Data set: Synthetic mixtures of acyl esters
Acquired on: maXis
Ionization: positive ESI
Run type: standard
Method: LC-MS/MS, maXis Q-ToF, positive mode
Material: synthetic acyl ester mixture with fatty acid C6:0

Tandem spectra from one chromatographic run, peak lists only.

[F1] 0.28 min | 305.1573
**S (> 50 %)** 305.1586, 152.9455
**M (10–50 %)** 188.9666, 170.9556, 233.1508
**W (≤ 10 %)** 167.0855, 303.1405, 151.0731, 165.0098, 248.9675, 230.9604, 168.0884, 303.1791

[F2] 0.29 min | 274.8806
**S (> 50 %)** 273.1685
**W (≤ 10 %)** 273.1303, 166.9968, 194.9931, 256.2677

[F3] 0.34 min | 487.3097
**S (> 50 %)** 355.2630
**M (10–50 %)** 356.2686, 373.2790
**W (≤ 10 %)** 213.1647, 245.1516, 273.1849, 319.2432, 199.1515, 407.3145, 425.2638, 453.2579, 247.1707, 145.1014, 261.1889, 255.2068, 227.1784, 248.1666, 159.1189, 337.2545, 426.2752, 246.1561

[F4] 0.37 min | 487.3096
**S (> 50 %)** 355.2637
**M (10–50 %)** 356.2662, 425.2669
**W (≤ 10 %)** 373.2764, 337.2527, 241.1909, 213.1653, 407.3058, 207.1379, 145.1024, 147.1163, 199.1500, 159.1148, 357.2697, 259.1691, 215.1787, 149.1336, 218.9977, 319.2441, 247.1679, 245.1546, 426.2698, 301.2193, 209.1465, 251.1833

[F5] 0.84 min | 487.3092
**S (> 50 %)** 355.2632
**M (10–50 %)** 356.2657, 373.2743
**W (≤ 10 %)** 213.1639, 245.1565, 147.1163, 199.1467, 261.1853, 159.1175, 337.2508, 145.1011, 185.1334, 227.1781, 425.2723, 247.1663, 319.2438

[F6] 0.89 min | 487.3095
**S (> 50 %)** 355.2635
**M (10–50 %)** 356.2679, 373.2739
**W (≤ 10 %)** 245.1537, 159.1179, 213.1651, 337.2533, 259.1684, 227.1757, 319.2441, 161.1333, 374.2746, 247.1733, 357.2691, 261.1863

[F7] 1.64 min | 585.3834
**S (> 50 %)** 355.2654
**M (10–50 %)** 356.2661, 373.2740
**W (≤ 10 %)** 447.1562, 449.2713, 181.0859, 450.2600

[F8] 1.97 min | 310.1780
**S (> 50 %)** 152.9452, 170.9562
**M (10–50 %)** 188.9666, 268.2646, 172.9523, 154.9422, 190.9621
**W (≤ 10 %)** 153.9459, 154.9874, 248.9700, 230.9617, 282.2822

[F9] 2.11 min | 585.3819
**S (> 50 %)** 355.2632
**M (10–50 %)** 356.2683, 373.2717
**W (≤ 10 %)** 337.2531, 245.1529, 374.2751, 213.1640, 325.1982, 241.1961, 227.1821, 357.2750, 465.1727

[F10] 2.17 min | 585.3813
**S (> 50 %)** 355.2642
**M (10–50 %)** 325.1983, 356.2692, 373.2741
**W (≤ 10 %)** 326.2042, 241.1981, 374.2781, 357.2701, 261.1859, 465.1679, 245.1532, 213.1635, 337.2490, 558.0098, 227.1742, 327.2089

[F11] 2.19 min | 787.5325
**S (> 50 %)** 529.3511
**M (10–50 %)** 413.2660, 530.3502, 281.1726
**W (≤ 10 %)** 414.2737, 531.3555, 431.2570

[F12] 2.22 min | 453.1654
**S (> 50 %)** 251.0629, 269.0735
**M (10–50 %)** 209.0693, 233.0525, 191.0586, 173.0495, 155.0363
**W (≤ 10 %)** 341.2889, 270.0791, 323.2730, 358.3125, 253.0618, 271.0678, 234.0555, 331.2250

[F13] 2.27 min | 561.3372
**S (> 50 %)** 161.0554, 303.1560
**M (10–50 %)** 187.0721, 304.1564
**W (≤ 10 %)** 162.0575, 293.1556, 257.1324

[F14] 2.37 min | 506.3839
**S (> 50 %)** 354.2788, 337.2536
**M (10–50 %)** 355.2835, 319.2422, 209.1333, 338.2567, 227.1433, 199.1494, 225.1644, 159.1185, 211.1477, 213.1686, 227.1820
**W (≤ 10 %)** 145.1019, 201.1679, 187.1483, 320.2423, 295.2046, 185.1300, 293.2236, 173.1345, 223.1475, 239.1759, 183.1163, 291.2125, 244.1786, 339.2589, 154.1226, 237.1650

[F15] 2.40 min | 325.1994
**S (> 50 %)** 325.1977, 251.0487, 152.0624
**M (10–50 %)** 233.0359, 153.0694, 215.0264, 155.0684, 228.0970
**W (≤ 10 %)** 223.0795, 167.0888, 195.0829, 168.9172, 229.0977, 193.1217, 178.0786, 202.0791, 171.0787, 252.0495, 234.0418, 168.9895

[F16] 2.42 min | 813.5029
**S (> 50 %)** 307.1430, 333.1587, 431.2315, 315.1495
**M (10–50 %)** 555.3204, 289.1337, 209.0692, 271.1220, 191.0614, 297.1364, 173.0508, 413.2252, 432.2364, 316.1504, 556.3267, 155.0396
**W (≤ 10 %)** 308.1466, 573.3207, 334.1593, 325.1512, 439.2391, 574.3365, 449.2414, 217.0754, 457.2442, 298.1401, 199.0645, 557.3273, 414.2361, 335.1641, 317.1576, 433.2390, 553.3954, 303.1571, 351.1750, 528.3601

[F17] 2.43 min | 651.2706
**S (> 50 %)** 325.1985
**M (10–50 %)** 267.0352, 326.2027
**W (≤ 10 %)** 393.3032, 308.2206, 249.0280, 331.1183, 364.0999, 367.2061, 293.0482, 155.0687, 305.1025, 322.2776, 181.0831, 309.2257, 268.0241, 161.0578, 251.1216, 287.0893

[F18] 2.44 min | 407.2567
**S (> 50 %)** 327.0782
**M (10–50 %)** 328.0787, 153.0692
**W (≤ 10 %)** 265.0686, 233.0361, 361.1646, 251.0455, 152.0606, 229.0979, 191.0590, 209.0692, 333.1605, 199.0651

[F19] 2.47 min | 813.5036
**S (> 50 %)** 307.1436, 333.1597, 315.1491, 431.2324
**M (10–50 %)** 555.3190, 289.1327, 209.0696, 297.1365, 271.1243, 432.2355, 308.1461, 191.0603, 173.0490, 413.2234, 556.3284
**W (≤ 10 %)** 573.3340, 316.1530, 334.1665, 155.0383, 449.2399, 351.1670, 574.3316, 457.2416, 335.1694, 161.0573, 325.1514, 217.0749, 303.1492, 290.1349, 528.3627, 181.0573, 311.1349

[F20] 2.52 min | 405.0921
**S (> 50 %)** 327.0779
**M (10–50 %)** 328.0826, 251.0474, 233.0351
**W (≤ 10 %)** 171.0800, 389.2830, 229.0986, 215.0276, 153.0689, 329.0898, 228.0932, 363.0719, 152.0638, 154.0716

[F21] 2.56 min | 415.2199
**S (> 50 %)** 341.0945, 337.2055
**M (10–50 %)** 355.2165, 259.1228, 319.1956, 338.2071, 241.1111
**W (≤ 10 %)** 356.2170, 320.2006, 229.0410, 165.0724, 223.1004, 247.0509, 260.1280, 373.2210, 152.0641, 413.2540, 167.0876

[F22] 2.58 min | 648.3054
**S (> 50 %)** 308.2197
**M (10–50 %)** 367.2088, 353.1793, 335.1664, 309.2221
**W (≤ 10 %)** 321.2407, 322.2699, 365.1303, 353.2290, 351.1841, 354.1820, 333.1628, 310.2288

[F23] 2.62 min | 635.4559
**S (> 50 %)** 355.2169, 337.2040, 341.0943, 308.2196
**M (10–50 %)** 339.2131, 356.2178, 309.2216, 353.1829, 338.2099, 335.1665, 363.0758, 351.1735
**W (≤ 10 %)** 352.1389, 367.2113, 351.2517, 321.2352, 259.1253, 373.2234, 161.0550, 353.1566, 295.1868, 635.4528, 351.1410, 249.1086, 633.3340, 340.2194

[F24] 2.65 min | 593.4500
**S (> 50 %)** 321.2405, 308.2198
**M (10–50 %)** 322.2435, 295.1890, 309.2240
**W (≤ 10 %)** 339.2367, 263.2382

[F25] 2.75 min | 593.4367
**S (> 50 %)** 321.2411
**M (10–50 %)** 322.2425, 295.1892
**W (≤ 10 %)** 263.2384, 339.2421, 245.2262

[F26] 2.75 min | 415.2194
**S (> 50 %)** 341.0951
**M (10–50 %)** 355.2149, 337.2059, 319.1934
**W (≤ 10 %)** 247.0538, 338.2060, 259.1202, 152.0604, 228.0955, 356.2222, 265.0603, 413.2519, 342.0967, 413.1787, 167.0882, 253.0900, 153.1284

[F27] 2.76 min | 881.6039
**S (> 50 %)** 355.2163
**M (10–50 %)** 609.4038, 337.2049, 610.4047, 356.2183
**W (≤ 10 %)** 317.1713, 373.2245, 611.4095, 338.2076, 453.2949, 611.3514, 307.1439, 445.2487

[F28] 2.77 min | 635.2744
**S (> 50 %)** 367.2101, 363.0769, 341.0944
**M (10–50 %)** 295.1882, 355.2169, 337.2068, 253.1400, 364.0761
**W (≤ 10 %)** 356.2172, 633.3259, 365.1368, 251.1280, 339.2196, 319.1872, 633.3790, 355.2614, 368.2183

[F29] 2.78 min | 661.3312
**S (> 50 %)** 321.2396, 367.2100, 363.0759
**M (10–50 %)** 275.1247, 322.2397, 307.1413, 161.0550, 329.1624, 389.1940, 347.1712, 209.0695, 364.0771, 251.0594
**W (≤ 10 %)** 191.0591, 311.1509, 289.1352, 253.1400, 353.1842, 390.1934, 335.1729, 271.1294, 365.1854, 251.1252, 308.1472, 445.2542, 659.4122, 354.1858, 270.0766, 213.0769, 249.0937, 173.0498, 269.0749, 381.0928, 368.2117, 365.0818, 323.2407

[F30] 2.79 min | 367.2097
**S (> 50 %)** 367.2113, 253.1407
**M (10–50 %)** 251.1246, 254.1430
**W (≤ 10 %)** 252.1266, 209.0679, 249.0994, 155.0657
